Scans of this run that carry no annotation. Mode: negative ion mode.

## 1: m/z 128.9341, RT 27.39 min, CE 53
very strong: [84.944]
medium: [91.993,108.041]
weak: [52.974,61.988]

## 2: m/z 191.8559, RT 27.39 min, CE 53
very strong: [61.988]
strong: [145.864,163.874]
weak: [58.959,75.878,91.992,92.999]

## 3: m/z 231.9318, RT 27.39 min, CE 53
very strong: [61.988]
medium: [99.927]
weak: [57.897,64.065,146.967,177.021,185.851]

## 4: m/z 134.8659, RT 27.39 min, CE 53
very strong: [134.867]
weak: [67.892,68.743,91.992]

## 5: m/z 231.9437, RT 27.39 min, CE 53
very strong: [61.988]
medium: [99.927]
weak: [84.939,90.881,91.014,91.992,115.922,149.816]

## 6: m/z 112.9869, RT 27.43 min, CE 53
very strong: [68.996]
weak: [112.987]

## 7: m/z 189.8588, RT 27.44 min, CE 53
very strong: [61.988]
strong: [143.867,161.877]
weak: [91.989,127.872,189.859]

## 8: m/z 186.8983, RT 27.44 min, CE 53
very strong: [61.988]
strong: [122.896]
weak: [91.993,111.075,168.889,179.817,182.216,186.899]

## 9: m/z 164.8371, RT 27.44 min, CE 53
very strong: [164.838]
strong: [61.988,78.960]
medium: [87.915]

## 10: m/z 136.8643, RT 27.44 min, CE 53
very strong: [136.864]
medium: [78.939,91.992,93.035,130.959]

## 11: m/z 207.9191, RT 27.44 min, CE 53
very strong: [61.988]
weak: [68.934,76.896,91.992]

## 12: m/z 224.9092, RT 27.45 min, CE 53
very strong: [61.988,104.929]
strong: [87.926]
medium: [103.922,105.937,123.948]
weak: [77.014,116.057,128.163,201.201]

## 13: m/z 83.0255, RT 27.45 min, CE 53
very strong: [83.026]
medium: [76.523]
weak: [52.714,54.782,62.212,64.567,77.369]

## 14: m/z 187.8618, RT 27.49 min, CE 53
very strong: [61.988]
strong: [141.869,159.880]
weak: [187.862]

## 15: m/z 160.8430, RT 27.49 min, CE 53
very strong: [160.843]
medium: [61.988]
weak: [56.903,107.217,145.705,153.414]

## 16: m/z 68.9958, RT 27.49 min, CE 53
very strong: [55.802,63.278,64.184]

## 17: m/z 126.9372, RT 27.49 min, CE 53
very strong: [82.947]
medium: [91.990]
weak: [56.868,65.366,75.532,84.146]

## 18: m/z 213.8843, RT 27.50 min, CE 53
very strong: [61.988]
strong: [103.922]
medium: [121.899,177.905]
weak: [55.928,67.947,99.927,122.896,209.198]

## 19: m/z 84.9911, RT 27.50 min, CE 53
very strong: [84.991]
medium: [57.692,70.726]

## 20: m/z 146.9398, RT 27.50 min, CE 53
very strong: [61.988]

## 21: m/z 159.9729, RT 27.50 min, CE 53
very strong: [61.988]
medium: [141.869]
weak: [58.957,101.008,119.137,124.096]

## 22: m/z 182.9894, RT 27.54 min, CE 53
very strong: [68.996]
medium: [112.987]

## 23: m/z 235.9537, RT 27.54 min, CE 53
very strong: [61.988]
weak: [50.985,53.093,73.764,77.433,84.219,118.557,121.177,202.228,220.629]

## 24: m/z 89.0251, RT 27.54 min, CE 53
very strong: [89.025]
weak: [62.974]

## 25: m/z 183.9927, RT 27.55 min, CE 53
very strong: [68.996]
strong: [69.999]
medium: [112.987,113.990]
weak: [61.989,65.048,137.907]

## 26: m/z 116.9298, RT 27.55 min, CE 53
very strong: [99.927]
strong: [116.930]
weak: [73.030,84.090,90.010,91.994]

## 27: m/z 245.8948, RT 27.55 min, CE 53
very strong: [61.988]
weak: [68.996,91.990]

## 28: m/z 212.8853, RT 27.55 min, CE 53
very strong: [61.988,120.900]
medium: [184.904]
weak: [63.019,68.996,166.892]

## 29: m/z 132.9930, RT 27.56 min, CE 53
very strong: [68.996]
medium: [112.987]
weak: [55.047,73.914,91.991]

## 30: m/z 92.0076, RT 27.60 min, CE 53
very strong: [59.034,62.027,65.014]

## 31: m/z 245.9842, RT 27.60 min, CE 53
very strong: [61.988]
weak: [68.996]

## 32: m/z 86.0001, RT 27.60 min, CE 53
very strong: [51.332,54.507,58.718,78.313,78.884]

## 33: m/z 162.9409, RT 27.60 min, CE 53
very strong: [61.988]
medium: [118.994]
weak: [91.989]

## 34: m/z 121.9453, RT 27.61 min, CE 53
very strong: [61.988]
medium: [94.031]
weak: [50.839,51.089,53.108,91.993]

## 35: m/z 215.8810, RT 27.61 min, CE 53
very strong: [61.988]
strong: [123.896]
medium: [122.896,177.904]
weak: [62.985,86.006]

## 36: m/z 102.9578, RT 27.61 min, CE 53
very strong: [61.989]
strong: [59.014]
medium: [50.186]

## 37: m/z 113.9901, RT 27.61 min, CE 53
very strong: [68.996,69.999]
medium: [50.839,70.801,71.503,80.339,83.852,91.990]

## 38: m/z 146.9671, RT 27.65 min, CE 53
very strong: [61.988]

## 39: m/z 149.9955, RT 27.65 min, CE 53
very strong: [149.996]
strong: [91.992,106.006]
medium: [54.112,56.215,105.248,112.221]

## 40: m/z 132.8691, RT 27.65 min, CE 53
very strong: [132.869]
strong: [68.996]
medium: [112.987]
weak: [91.989]

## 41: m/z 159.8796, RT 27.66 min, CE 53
very strong: [61.988]
medium: [141.869,159.880]
weak: [63.006,90.992,106.103]

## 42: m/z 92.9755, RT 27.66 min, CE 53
very strong: [65.015]
strong: [63.051,64.007,65.998]

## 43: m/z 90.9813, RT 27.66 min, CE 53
very strong: [52.925,64.901,70.343,87.837]

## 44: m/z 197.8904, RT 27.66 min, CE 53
very strong: [61.988]
weak: [68.996,78.887,91.993,103.978,138.004,141.913,181.050]

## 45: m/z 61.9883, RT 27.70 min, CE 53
very strong: [61.988]

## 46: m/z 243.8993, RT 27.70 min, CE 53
very strong: [61.988]
weak: [89.927,103.921,105.920,105.926,119.925,197.908,243.900]

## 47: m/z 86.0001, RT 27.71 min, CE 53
very strong: [86.000]
weak: [54.679,56.082,58.523,62.767,81.617]

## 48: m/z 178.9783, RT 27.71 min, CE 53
very strong: [84.991]
weak: [54.024,94.062,100.116]

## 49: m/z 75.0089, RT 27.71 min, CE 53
very strong: [75.009]
weak: [55.375,64.598]

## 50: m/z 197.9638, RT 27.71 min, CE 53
very strong: [61.988]
medium: [68.996]
weak: [53.079,55.920,91.992,141.913,165.109]

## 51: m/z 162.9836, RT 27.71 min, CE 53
very strong: [61.988]
medium: [91.993,118.994]
weak: [139.953]

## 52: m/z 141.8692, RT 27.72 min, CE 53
very strong: [91.989,126.170,134.063,141.869]
strong: [84.978]

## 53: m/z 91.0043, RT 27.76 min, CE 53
very strong: [58.118,66.624,70.266]

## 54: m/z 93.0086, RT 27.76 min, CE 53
very strong: [65.015,93.010]
strong: [64.007]
medium: [61.560,83.309]

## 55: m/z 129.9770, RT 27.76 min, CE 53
very strong: [61.988]
weak: [53.971,69.073,91.992]

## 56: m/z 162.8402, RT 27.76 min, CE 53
very strong: [61.988]
strong: [162.840]
weak: [52.034,118.994]

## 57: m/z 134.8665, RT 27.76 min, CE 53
very strong: [134.867]
weak: [52.913,65.011,91.990,108.998]

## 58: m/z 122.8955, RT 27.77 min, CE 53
very strong: [122.896]
strong: [81.713,91.989]
medium: [55.752,56.304]

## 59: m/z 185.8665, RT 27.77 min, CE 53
very strong: [61.988]
strong: [139.874]
medium: [91.991,157.885]
weak: [139.140,139.905,154.918]

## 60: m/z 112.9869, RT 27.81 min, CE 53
very strong: [68.996]
weak: [112.987]

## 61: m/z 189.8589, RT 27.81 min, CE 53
very strong: [61.988]
strong: [143.867,161.877]
weak: [53.959,63.993,86.897,189.859]

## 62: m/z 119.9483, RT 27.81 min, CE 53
very strong: [61.988]
weak: [91.992,92.008,96.012]

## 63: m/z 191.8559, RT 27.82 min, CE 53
very strong: [61.988]
strong: [145.863]
medium: [163.874]
weak: [75.978,91.991,99.012,169.129]

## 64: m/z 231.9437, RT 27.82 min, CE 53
very strong: [61.988]
medium: [99.927]
weak: [63.031,80.976,91.991,105.939,115.922]

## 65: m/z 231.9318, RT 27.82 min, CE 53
very strong: [61.988]
medium: [99.927]
weak: [89.918,117.060,150.122,151.832,158.206]

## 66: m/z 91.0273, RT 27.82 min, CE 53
very strong: [54.319,59.820,60.922]

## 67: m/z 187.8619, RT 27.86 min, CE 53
very strong: [61.988]
strong: [141.869,159.880]
weak: [187.862]

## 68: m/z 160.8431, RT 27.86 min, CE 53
very strong: [160.843]
medium: [61.988]
weak: [70.045,137.001]

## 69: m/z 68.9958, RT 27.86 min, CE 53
very strong: [55.843,57.743,61.052,63.369,64.518,66.945]

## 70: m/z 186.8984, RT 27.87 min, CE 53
very strong: [61.988]
strong: [122.896]
weak: [65.073,186.899]

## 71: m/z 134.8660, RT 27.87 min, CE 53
very strong: [134.867]
weak: [53.384,61.171,64.538,83.094,92.653,100.885,121.272,125.518,127.210]

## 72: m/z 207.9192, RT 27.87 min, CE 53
very strong: [61.988]
weak: [87.052,91.989,196.985]

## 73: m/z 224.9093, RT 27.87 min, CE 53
very strong: [61.988,104.929]
strong: [87.926]
medium: [103.922,123.948]
weak: [83.992,123.967,126.906,188.230]

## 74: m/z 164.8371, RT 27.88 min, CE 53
very strong: [164.837]
strong: [78.960,96.961]
medium: [56.049,114.115]

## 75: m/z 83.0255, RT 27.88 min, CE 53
very strong: [83.026]
weak: [60.026,63.865,78.211]

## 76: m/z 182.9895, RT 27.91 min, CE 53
very strong: [68.996]
medium: [112.987]

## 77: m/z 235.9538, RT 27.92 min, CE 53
very strong: [61.988]
weak: [120.945]

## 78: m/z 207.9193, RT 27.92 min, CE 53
very strong: [61.988,68.996,91.993,120.140]
strong: [100.099]

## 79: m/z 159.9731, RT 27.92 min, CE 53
very strong: [61.988]
medium: [141.869]
weak: [55.915,82.950,95.123]

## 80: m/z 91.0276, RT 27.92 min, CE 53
very strong: [56.856,59.039,70.934,86.442]

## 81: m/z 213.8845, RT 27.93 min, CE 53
very strong: [61.988]
strong: [103.921]
medium: [177.904]
weak: [60.968,78.869,91.991,99.927,121.899,122.895,132.919]

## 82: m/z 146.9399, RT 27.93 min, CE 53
very strong: [61.988]

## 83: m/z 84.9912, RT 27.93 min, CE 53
very strong: [84.991]
medium: [52.584,65.891]

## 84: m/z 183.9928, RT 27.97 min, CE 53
very strong: [68.996]
strong: [69.999]
medium: [113.990]
weak: [91.991,112.987,137.907]

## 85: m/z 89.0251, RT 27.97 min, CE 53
very strong: [89.025]
weak: [61.057,62.960,78.882]

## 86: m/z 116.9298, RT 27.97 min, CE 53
very strong: [99.927]
strong: [116.930]
weak: [73.030,90.011,91.990]

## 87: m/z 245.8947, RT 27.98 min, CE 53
very strong: [61.988]
weak: [68.996]

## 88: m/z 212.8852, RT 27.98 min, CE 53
very strong: [61.988,120.900]
weak: [63.090,68.996,184.903]

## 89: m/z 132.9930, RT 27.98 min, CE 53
very strong: [68.996]
medium: [112.987]
weak: [129.035]

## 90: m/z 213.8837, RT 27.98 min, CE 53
very strong: [61.988]
strong: [103.921]
medium: [177.904]
weak: [78.947,79.043,91.991,99.927,121.899,122.896,149.914]

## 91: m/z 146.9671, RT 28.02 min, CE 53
very strong: [61.988]

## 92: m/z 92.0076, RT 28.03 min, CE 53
very strong: [56.033,62.937,75.926]

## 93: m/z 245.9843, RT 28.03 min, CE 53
very strong: [61.988]
weak: [68.996]

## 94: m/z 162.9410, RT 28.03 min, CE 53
very strong: [61.988]
medium: [118.994]
weak: [80.162]

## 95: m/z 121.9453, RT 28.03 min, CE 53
very strong: [61.988]
weak: [51.917,86.887,94.031,112.140]

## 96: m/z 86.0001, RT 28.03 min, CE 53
very strong: [60.471,69.695,74.284,79.378,83.479]

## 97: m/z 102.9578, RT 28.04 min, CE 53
very strong: [61.988]
medium: [50.482,56.879,57.362,60.543,61.882,64.042,66.789,91.990]

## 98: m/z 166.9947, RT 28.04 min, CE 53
very strong: [68.996]
medium: [56.898,75.896,91.990]

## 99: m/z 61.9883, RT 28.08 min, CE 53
very strong: [61.988]

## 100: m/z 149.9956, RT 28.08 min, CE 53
very strong: [149.996]
strong: [91.989,91.994,103.921,105.108,106.006]

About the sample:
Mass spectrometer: Thermo Q Exactive Orbitrap
Run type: blank
Study: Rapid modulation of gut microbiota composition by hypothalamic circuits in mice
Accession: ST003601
